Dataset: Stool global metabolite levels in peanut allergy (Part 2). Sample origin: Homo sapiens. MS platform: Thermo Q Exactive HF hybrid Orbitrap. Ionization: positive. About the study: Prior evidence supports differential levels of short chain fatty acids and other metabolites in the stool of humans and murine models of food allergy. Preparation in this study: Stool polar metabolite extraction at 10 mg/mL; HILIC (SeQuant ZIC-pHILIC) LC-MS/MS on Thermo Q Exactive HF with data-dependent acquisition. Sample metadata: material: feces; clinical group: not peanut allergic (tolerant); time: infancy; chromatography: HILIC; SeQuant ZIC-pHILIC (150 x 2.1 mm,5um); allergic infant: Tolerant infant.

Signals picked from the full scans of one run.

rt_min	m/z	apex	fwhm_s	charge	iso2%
5.64	256.1494	3.5e5	7	-	-
5.64	95.0610	2.7e5	20	-	-
5.64	213.0988	1.8e5	22	-	-
5.64	474.2432	1.7e5	24	-	-
5.64	190.0504	1.6e5	7	-	-
5.64	186.0642	1.4e5	13	-	-
5.64	325.1887	1.3e5	14	-	-
5.64	241.0897	1.3e5	21	-	-
5.64	438.2003	1.2e5	10	-	-
5.67	238.1075	2.6e5	23	-	-
5.67	204.1239	1.6e5	14	-	-
5.67	190.1441	1.5e5	39	-	-
5.67	236.1490	1.4e5	36	-	-
5.67	205.1191	1.3e5	15	-	-
5.67	192.5381	1.2e5	10	-	-
5.69	176.0922	3.7e5	34	-	-
5.69	242.1135	3.6e5	20	-	-
5.69	197.0925	3.2e5	33	-	-
5.69	324.1943	1.6e5	20	-	-
5.69	230.1032	1.3e5	19	-	-
5.71	215.0669	6.7e5	44	2	-
5.71	290.1712	1.4e5	25	-	-
5.71	226.9782	1.4e5	5	-	-
5.71	138.0555	1.4e5	11	-	-
5.71	201.1475	1.2e5	54	-	-
5.74	144.9827	2.4e5	11	-	-
5.74	269.1594	2.3e5	44	-	-
5.74	130.0868	2.2e5	8	-	-
5.74	213.0863	2.1e5	4	-	-
5.74	459.2426	2.0e5	22	-	-
5.74	234.1339	1.9e5	6	-	-
5.74	216.0869	1.8e5	37	-	-
5.74	225.0879	1.5e5	17	-	-
5.74	227.0622	1.2e5	13	-	-
5.74	216.1234	1.2e5	13	-	-
5.76	701.2743	6.1e5	10	-	-
5.76	199.1445	5.0e5	9	-	-
5.76	181.0976	3.9e5	41	-	-
5.76	224.0925	2.5e5	7	-	-
5.76	215.1028	2.1e5	32	-	-
5.76	358.1990	1.7e5	46	-	-
5.76	125.0716	1.4e5	9	-	-
5.76	358.1334	1.2e5	33	-	-
5.76	322.1121	1.1e5	12	-	-
5.79	367.1594	3.6e5	30	-	-
5.79	133.0976	2.5e5	21	-	-
5.79	269.1621	2.2e5	41	-	-
5.79	200.0921	2.0e5	19	-	-
5.79	559.2954	2.0e5	33	-	-
5.79	95.0611	1.9e5	9	-	-
5.79	239.1382	1.8e5	39	-	-
5.79	236.1839	1.4e5	13	-	-
5.79	223.1191	1.3e5	8	-	-
5.79	144.1024	1.3e5	12	-	-
5.79	233.1133	1.3e5	15	-	-
5.79	325.1857	1.2e5	13	-	-
5.81	128.0711	6.3e5	26	-	-
5.81	84.0449	5.7e5	38	-	-
5.81	218.1392	4.4e5	24	-	-
5.81	247.1091	2.4e5	30	-	-
5.81	214.1186	2.4e5	24	-	-
5.81	88.0764	2.3e5	18	-	-
5.81	194.0930	2.2e5	44	-	-
5.81	122.0275	2.0e5	16	-	-
5.81	208.5964	1.7e5	33	-	-
5.81	500.2328	1.7e5	20	-	-
5.81	227.1395	1.7e5	15	-	-
5.81	226.9793	1.6e5	12	-	-
5.81	331.1956	1.4e5	15	-	-
5.81	201.0871	1.4e5	12	-	-
5.81	222.0800	1.4e5	10	-	-
5.81	253.1185	1.3e5	19	-	-
5.81	259.1300	1.3e5	21	-	-
5.81	377.1473	1.2e5	19	-	-
5.84	367.1630	2.9e5	27	-	-
5.84	294.2527	2.3e5	34	-	-
5.84	488.2630	2.0e5	37	-	-
5.84	144.9827	1.9e5	7	-	-
5.84	251.1053	1.8e5	24	-	-
5.84	143.0820	1.7e5	16	-	-
5.84	124.0761	1.6e5	16	-	-
5.84	256.1167	1.4e5	10	-	-
5.84	455.2477	1.3e5	16	-	-
5.84	255.1340	1.3e5	21	-	-
5.86	152.0709	5.1e5	10	-	-
5.86	266.1046	5.1e5	36	1	-
5.86	178.1079	4.2e5	20	-	-
5.86	203.1031	2.5e5	43	-	-
5.86	227.0672	1.9e5	27	-	-
5.86	116.0491	1.8e5	12	-	-
5.86	197.0927	1.8e5	14	-	-
5.86	190.1267	1.8e5	21	-	-
5.86	206.1024	1.7e5	30	-	-
5.86	246.1331	1.7e5	64	-	-
5.86	80.0633	1.4e5	13	-	-
5.86	244.1191	1.3e5	55	-	-
5.86	160.0607	1.3e5	17	-	-
5.89	476.1858	6.2e5	38	-	-
5.89	179.5664	3.6e5	11	-	-
5.89	98.0606	2.7e5	19	-	-
5.89	199.1083	1.9e5	22	-	-
5.89	88.0764	1.8e5	14	-	-
5.89	223.1192	1.5e5	8	-	-
5.89	290.1724	1.5e5	45	-	-
5.89	227.2271	1.5e5	13	-	-
5.89	219.0866	1.3e5	29	-	-
5.89	331.1969	1.2e5	33	-	-
5.91	157.0976	4.0e5	14	-	-
5.91	226.2910	2.8e5	35	-	-
5.91	237.1168	2.5e5	18	-	-
5.91	161.1005	2.3e5	13	-	-
5.91	224.0923	2.1e5	14	-	-
5.91	238.1075	1.7e5	15	-	-
5.91	210.0885	1.5e5	15	-	-
5.91	240.0877	1.4e5	7	-	-
5.91	175.0606	1.4e5	11	-	-
5.91	145.1339	1.3e5	9	-	-
5.91	236.1840	1.3e5	18	-	-
5.91	226.3543	1.2e5	26	-	-
5.91	386.1921	1.1e5	7	-	-
5.93	233.1504	2.6e5	9	-	-
5.93	284.0988	2.6e5	23	-	-
5.93	210.0962	2.0e5	5	-	-
5.93	360.1783	1.5e5	14	-	-
5.93	353.1803	1.4e5	28	-	-
5.93	144.0658	1.3e5	16	-	-
5.93	202.1441	1.1e5	10	-	-
5.93	117.0678	1.1e5	9	-	-
5.95	152.0711	6.9e5	12	-	-
5.95	179.5667	5.5e5	16	-	-
5.95	128.0711	5.1e5	29	-	-
5.95	266.1067	4.0e5	38	-	-
5.95	118.0867	3.3e5	26	-	-
5.95	215.1396	3.0e5	30	-	-
5.95	702.2827	2.7e5	15	-	-
5.95	215.1028	2.5e5	19	-	-
5.95	247.1069	2.0e5	37	-	-
5.95	182.0818	1.8e5	20	-	-
5.95	191.1112	1.7e5	24	-	-
5.95	227.0448	1.7e5	16	-	-
5.95	226.1084	1.6e5	14	-	-
5.95	360.1749	1.6e5	16	-	-
5.95	559.3008	1.5e5	7	-	-
5.95	358.1266	1.5e5	18	-	-
5.95	227.9161	1.5e5	43	-	-
5.95	230.1391	1.5e5	11	-	-
5.95	453.3709	1.3e5	35	-	-
5.95	280.1284	1.3e5	22	-	-
5.95	296.1602	1.3e5	13	-	-
5.95	286.1750	1.2e5	39	-	-
5.98	268.1286	7.4e5	34	-	-
5.98	165.5782	3.9e5	31	-	-
5.98	157.0978	3.1e5	11	-	-
5.98	250.0892	2.5e5	48	-	-
5.98	167.0570	2.3e5	18	-	-
5.98	84.0439	2.3e5	30	-	-
5.98	256.0859	2.1e5	20	-	-
5.98	209.1284	1.8e5	32	-	-
5.98	223.1085	1.7e5	32	-	-
5.98	462.2065	1.6e5	9	-	-
5.98	453.0228	1.6e5	33	-	-
5.98	641.3123	1.5e5	19	-	-
5.98	226.0720	1.2e5	23	-	-
5.98	319.1286	1.2e5	10	-	-
6.00	415.2170	6.2e5	32	1	-
6.00	167.0565	2.6e5	21	-	-
6.00	445.2321	2.6e5	57	-	-
6.00	144.9827	2.4e5	23	-	-
6.00	224.0925	2.1e5	11	-	-
6.00	190.1272	1.7e5	49	-	-
6.00	208.0641	1.4e5	28	-	-
6.00	441.2334	1.4e5	7	-	-
6.00	80.0371	1.3e5	72	-	-
6.00	230.1108	1.2e5	30	-	-
6.02	415.2207	5.2e5	38	1	-
6.02	240.1232	5.0e5	23	-	-
6.02	439.1805	3.7e5	30	-	-
6.02	309.1542	3.7e5	30	-	-
6.02	227.1372	3.7e5	18	-	-
6.02	184.0610	3.2e5	16	-	-
6.02	227.9193	2.5e5	28	-	-
6.02	294.1826	1.9e5	14	-	-
6.02	228.0868	1.6e5	21	-	-
6.02	92.0713	1.5e5	16	-	-
6.02	641.3187	1.3e5	19	-	-
6.02	224.1032	1.3e5	11	-	-
6.02	396.1681	1.2e5	23	-	-
6.04	251.1146	7.5e5	27	-	-
6.04	268.1300	6.0e5	25	-	-
6.04	309.1572	4.1e5	22	-	-
6.04	268.1051	3.9e5	21	-	-
6.04	209.1035	3.9e5	21	-	-
6.04	330.1499	3.3e5	42	-	-
6.04	236.1024	3.1e5	27	-	-
6.04	330.1465	3.1e5	48	-	-
6.04	267.1351	3.0e5	36	-	-
6.04	267.1328	2.9e5	40	-	-
6.04	284.0963	2.7e5	24	-	-
6.04	445.2274	2.5e5	51	-	-
6.04	226.1198	2.5e5	12	-	-
